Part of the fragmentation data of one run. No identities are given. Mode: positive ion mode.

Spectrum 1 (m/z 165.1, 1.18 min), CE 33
80.0: 1
84.1: 5
85.0: 6
94.1: 2
94.9: 2
105.9: 20
106.9: 45
108.0: 2
120.0: 3
121.1: 10
130.1: 2
131.1: 11
132.1: 20
133.0: 100
134.1: 4
165.1: 1

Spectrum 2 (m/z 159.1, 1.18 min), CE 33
117.0: 1
118.1: 3
130.9: 1
132.1: 2
141.0: 1
142.0: 1
144.0: 1
159.0: 100

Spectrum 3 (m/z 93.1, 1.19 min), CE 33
74.8: 14
92.9: 100

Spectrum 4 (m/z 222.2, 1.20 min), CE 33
112.9: 8
143.1: 1
161.0: 1
168.9: 10
176.0: 1
185.3: 2
186.9: 100
188.1: 2
190.0: 3
203.0: 2
204.0: 9
204.8: 20
207.1: 2

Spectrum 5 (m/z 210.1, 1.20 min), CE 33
175.1: 6
178.0: 3
192.8: 100

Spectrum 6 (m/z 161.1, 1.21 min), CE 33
116.0: 1
118.1: 1
119.1: 6
130.0: 1
132.7: 14
133.3: 1
134.0: 2
143.0: 1
144.1: 6
161.0: 100

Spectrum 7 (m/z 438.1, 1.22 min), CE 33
348.1: 1
394.1: 100
420.1: 1
421.1: 1

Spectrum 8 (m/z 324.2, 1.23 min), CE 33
129.2: 1
163.1: 13
192.3: 3
227.8: 2
247.2: 1
261.1: 2
263.3: 1
276.8: 2
279.2: 2
286.7: 1
287.6: 2
289.0: 2
291.9: 100
294.9: 3
305.4: 9
306.2: 12
307.2: 7
314.6: 2

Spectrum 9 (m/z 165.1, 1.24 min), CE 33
79.9: 1
80.9: 1
84.0: 6
85.0: 6
94.0: 1
95.0: 2
106.0: 22
107.0: 42
108.0: 1
120.0: 3
121.0: 10
130.0: 2
130.9: 11
131.9: 17
133.0: 100
134.0: 5
165.2: 1

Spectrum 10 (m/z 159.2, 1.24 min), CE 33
57.9: 1
102.1: 1
104.0: 1
117.9: 4
122.9: 1
132.0: 2
140.0: 1
141.0: 1
142.0: 1
144.0: 1
159.0: 100

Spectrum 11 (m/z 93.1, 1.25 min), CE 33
64.9: 2
75.0: 28
92.8: 100

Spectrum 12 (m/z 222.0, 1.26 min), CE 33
105.9: 3
113.0: 10
120.1: 1
132.1: 3
143.1: 1
161.1: 11
162.0: 2
165.2: 1
169.1: 11
175.2: 2
177.2: 10
178.2: 3
186.3: 12
187.0: 100
193.1: 3
203.1: 7
204.1: 16
204.9: 19

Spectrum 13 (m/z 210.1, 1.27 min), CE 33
175.1: 6
192.8: 100

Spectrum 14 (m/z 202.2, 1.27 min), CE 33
61.9: 7
83.9: 2
101.9: 100
103.0: 3
123.0: 1
146.0: 10

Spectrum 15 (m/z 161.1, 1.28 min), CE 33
118.0: 1
119.0: 1
130.0: 1
133.1: 1
142.0: 1
142.9: 2
144.1: 1
146.0: 1
159.3: 1
161.0: 100

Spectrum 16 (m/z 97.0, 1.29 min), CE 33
55.0: 1
69.1: 1
96.8: 100

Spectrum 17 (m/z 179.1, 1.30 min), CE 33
120.0: 4
130.1: 7
131.3: 4
131.9: 100
133.0: 10
134.0: 2
148.0: 89
149.1: 2
161.0: 8
162.1: 5

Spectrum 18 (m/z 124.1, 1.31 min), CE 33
106.9: 100
124.0: 14

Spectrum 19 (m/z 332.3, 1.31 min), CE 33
107.9: 2
136.0: 1
151.9: 6
161.0: 1
170.1: 9
314.2: 100
315.2: 14

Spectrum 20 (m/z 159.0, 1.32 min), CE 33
118.0: 3
130.1: 1
132.1: 1
144.1: 1
159.1: 100

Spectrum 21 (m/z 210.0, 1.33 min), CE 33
174.9: 6
178.1: 4
192.9: 100

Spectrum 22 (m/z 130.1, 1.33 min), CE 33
83.9: 82
85.0: 1
101.8: 2
111.0: 2
112.0: 1
130.0: 100

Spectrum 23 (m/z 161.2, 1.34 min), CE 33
105.9: 4
106.9: 27
107.9: 1
118.0: 2
132.1: 4
143.9: 100
145.0: 6
161.1: 20

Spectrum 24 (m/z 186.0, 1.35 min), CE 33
139.9: 24
168.2: 6
169.1: 100

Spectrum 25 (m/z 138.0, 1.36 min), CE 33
121.0: 100

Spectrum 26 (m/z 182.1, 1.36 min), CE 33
133.0: 1
134.1: 4
135.3: 2
136.0: 22
165.0: 100
166.1: 1

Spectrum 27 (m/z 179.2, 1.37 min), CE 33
118.1: 1
120.0: 4
130.0: 7
131.9: 100
132.9: 12
134.0: 1
147.9: 16
161.1: 7
162.1: 6

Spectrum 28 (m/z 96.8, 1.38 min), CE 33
96.0: 48
96.9: 100

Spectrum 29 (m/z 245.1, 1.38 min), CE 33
112.9: 100

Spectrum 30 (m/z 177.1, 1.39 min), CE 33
79.9: 18
97.8: 28
118.0: 6
120.0: 6
130.0: 15
131.0: 4
132.0: 31
133.1: 4
143.9: 3
146.0: 46
147.0: 3
147.9: 4
149.0: 19
149.9: 12
158.0: 65
159.0: 100
160.0: 15
177.1: 71

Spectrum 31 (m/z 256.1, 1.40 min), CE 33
237.2: 3
238.9: 100

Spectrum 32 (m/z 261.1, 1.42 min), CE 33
84.0: 15
85.0: 1
128.9: 100
130.0: 8
147.1: 21
185.1: 3
197.1: 3
225.3: 4
242.2: 23
243.1: 81
244.2: 14

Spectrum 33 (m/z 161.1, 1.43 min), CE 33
106.1: 5
106.9: 25
117.9: 2
130.0: 2
132.0: 6
133.1: 2
142.1: 1
144.0: 100
145.2: 1
146.1: 2
161.0: 8

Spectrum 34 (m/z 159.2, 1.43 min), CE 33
102.1: 2
112.0: 1
118.0: 3
130.0: 1
130.9: 1
132.0: 2
140.0: 20
140.9: 7
142.0: 2
144.0: 1
159.0: 100

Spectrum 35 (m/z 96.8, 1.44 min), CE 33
69.0: 1
79.0: 1
96.8: 100

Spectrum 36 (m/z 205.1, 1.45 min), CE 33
149.0: 5
168.9: 3
170.1: 14
173.9: 1
186.0: 15
187.1: 49
188.0: 100
195.3: 1

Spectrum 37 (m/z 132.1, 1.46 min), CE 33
85.9: 100
132.0: 10

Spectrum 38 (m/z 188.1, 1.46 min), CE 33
155.0: 2
169.4: 5
170.0: 100
171.0: 4

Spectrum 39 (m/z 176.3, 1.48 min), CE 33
130.0: 100
131.1: 2
134.1: 2
157.9: 2
158.9: 4

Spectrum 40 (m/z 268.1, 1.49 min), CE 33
88.9: 7
135.9: 100
137.0: 1
150.2: 2
233.0: 2
249.3: 1
250.4: 4
251.1: 3

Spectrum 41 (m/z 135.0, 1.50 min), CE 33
88.9: 100
135.0: 7

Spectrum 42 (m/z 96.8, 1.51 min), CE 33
74.1: 3
96.9: 100

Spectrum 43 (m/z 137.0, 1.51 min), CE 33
88.9: 30
89.9: 100
91.0: 2

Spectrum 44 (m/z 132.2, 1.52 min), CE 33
85.9: 100
132.0: 4

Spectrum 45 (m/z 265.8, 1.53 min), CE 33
161.1: 4
176.0: 51
186.9: 6
187.9: 6
190.0: 51
206.1: 3
209.3: 3
216.0: 5
220.1: 16
221.1: 3
230.9: 3
234.0: 100
246.5: 3
247.2: 14
248.2: 4
249.2: 6
251.0: 7
252.1: 22

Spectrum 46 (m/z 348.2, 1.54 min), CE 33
118.9: 4
136.0: 100
137.0: 6
152.1: 7
153.1: 7
250.3: 1
268.0: 5
330.2: 33
331.3: 5

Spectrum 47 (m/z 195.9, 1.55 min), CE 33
133.2: 1
135.1: 2
150.1: 1
151.1: 1
161.1: 3
163.2: 18
163.8: 100
177.0: 6
178.1: 4
179.0: 3
181.8: 6

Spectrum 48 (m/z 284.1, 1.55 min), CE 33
152.0: 100

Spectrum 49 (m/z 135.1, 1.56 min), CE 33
88.9: 100
135.0: 5

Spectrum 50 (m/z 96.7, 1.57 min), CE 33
69.0: 1
79.1: 1
96.8: 100

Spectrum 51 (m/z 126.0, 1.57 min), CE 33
106.9: 4
108.0: 4
108.9: 100
126.0: 15

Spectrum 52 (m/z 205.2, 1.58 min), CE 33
132.1: 7
149.0: 9
169.0: 7
170.1: 31
172.1: 1
174.1: 4
186.1: 35
187.1: 100
187.9: 8

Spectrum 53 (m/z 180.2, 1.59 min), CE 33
122.9: 3
132.2: 24
133.1: 78
134.1: 96
135.1: 21
136.0: 2
137.2: 1
144.9: 2
147.0: 4
147.9: 11
149.0: 3
150.9: 4
152.0: 2
153.1: 2
161.1: 13
162.1: 18
163.0: 100
180.1: 2

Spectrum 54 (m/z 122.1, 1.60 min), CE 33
92.9: 1
103.9: 1
105.0: 2
122.1: 100

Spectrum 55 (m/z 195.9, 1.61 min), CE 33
163.2: 12
164.0: 100
177.1: 4
178.0: 4
179.1: 4
181.2: 1
181.8: 4

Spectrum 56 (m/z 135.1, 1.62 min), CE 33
88.9: 100
135.1: 8

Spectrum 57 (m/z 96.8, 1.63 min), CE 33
95.9: 56
96.9: 100

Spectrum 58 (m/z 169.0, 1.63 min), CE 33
102.0: 1
123.0: 25
140.9: 2
150.0: 1
152.0: 100

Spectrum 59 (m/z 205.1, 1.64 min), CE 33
135.2: 1
149.0: 11
158.1: 10
159.1: 2
160.0: 2
169.3: 11
170.1: 23
174.1: 2
186.1: 37
187.1: 100
187.8: 9

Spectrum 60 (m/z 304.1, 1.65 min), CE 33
110.9: 2
199.1: 22
272.2: 1
285.1: 7
286.1: 10
286.9: 100

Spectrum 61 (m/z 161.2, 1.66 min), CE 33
87.0: 6
106.0: 7
106.9: 27
107.8: 1
115.0: 1
116.9: 2
118.0: 3
119.0: 1
129.0: 11
129.9: 4
132.0: 8
132.9: 4
142.1: 5
143.1: 12
144.1: 100
145.1: 6
146.0: 4
160.9: 9

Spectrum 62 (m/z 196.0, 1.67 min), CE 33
135.0: 1
163.8: 100
177.0: 3
177.9: 5
179.0: 3
181.6: 6

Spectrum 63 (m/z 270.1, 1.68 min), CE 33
251.2: 1
252.5: 16
253.2: 100

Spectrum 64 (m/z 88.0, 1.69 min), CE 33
71.1: 1
87.9: 100

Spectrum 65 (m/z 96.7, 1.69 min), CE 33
69.0: 1
96.9: 100

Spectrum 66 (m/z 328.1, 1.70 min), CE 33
102.9: 1
131.0: 20
149.0: 100
194.2: 4
195.0: 5
251.2: 2
292.1: 6
292.8: 32
309.4: 1
310.2: 6
311.0: 21

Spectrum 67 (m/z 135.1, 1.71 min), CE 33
89.0: 100
106.9: 1
135.0: 10

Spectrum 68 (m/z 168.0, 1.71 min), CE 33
121.0: 1
122.0: 1
135.0: 3
148.9: 2
151.0: 100

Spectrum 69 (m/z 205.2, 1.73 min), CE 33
149.0: 12
159.1: 1
168.9: 6
170.0: 30
174.0: 7
175.0: 5
176.0: 2
177.2: 1
186.1: 34
187.1: 100
188.0: 9

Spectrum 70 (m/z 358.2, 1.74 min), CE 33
127.0: 1
145.0: 3
163.1: 10
178.8: 1
208.5: 5
209.1: 25
217.0: 3
225.9: 2
241.0: 3
258.4: 4
259.1: 21
277.1: 6
295.1: 100
305.0: 6
321.2: 2
323.0: 1
340.3: 3
340.9: 14

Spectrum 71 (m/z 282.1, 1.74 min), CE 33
84.9: 8
136.0: 5
144.9: 3
151.0: 1
163.0: 10
180.0: 2
206.2: 1
207.1: 1
211.0: 4
228.9: 100
246.4: 9
247.0: 29
263.6: 1
264.2: 2
265.0: 1

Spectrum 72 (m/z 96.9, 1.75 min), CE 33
95.9: 47
96.9: 100

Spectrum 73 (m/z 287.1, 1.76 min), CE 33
111.9: 15
124.9: 10
129.1: 32
139.9: 85
141.1: 6
147.0: 19
185.1: 21
199.0: 13
201.0: 4
203.0: 13
222.9: 4
225.1: 7
240.1: 9
241.0: 5
250.1: 4
268.1: 100
269.1: 77
270.2: 13

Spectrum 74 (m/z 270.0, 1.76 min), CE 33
253.0: 100

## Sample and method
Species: Nicotiana tabacum
Sample: strain: White Burley; material: leaf; method: LC-MS positive ion mode, Thermo LTQ
Title: M-CMV infected Nicotiana tabacum
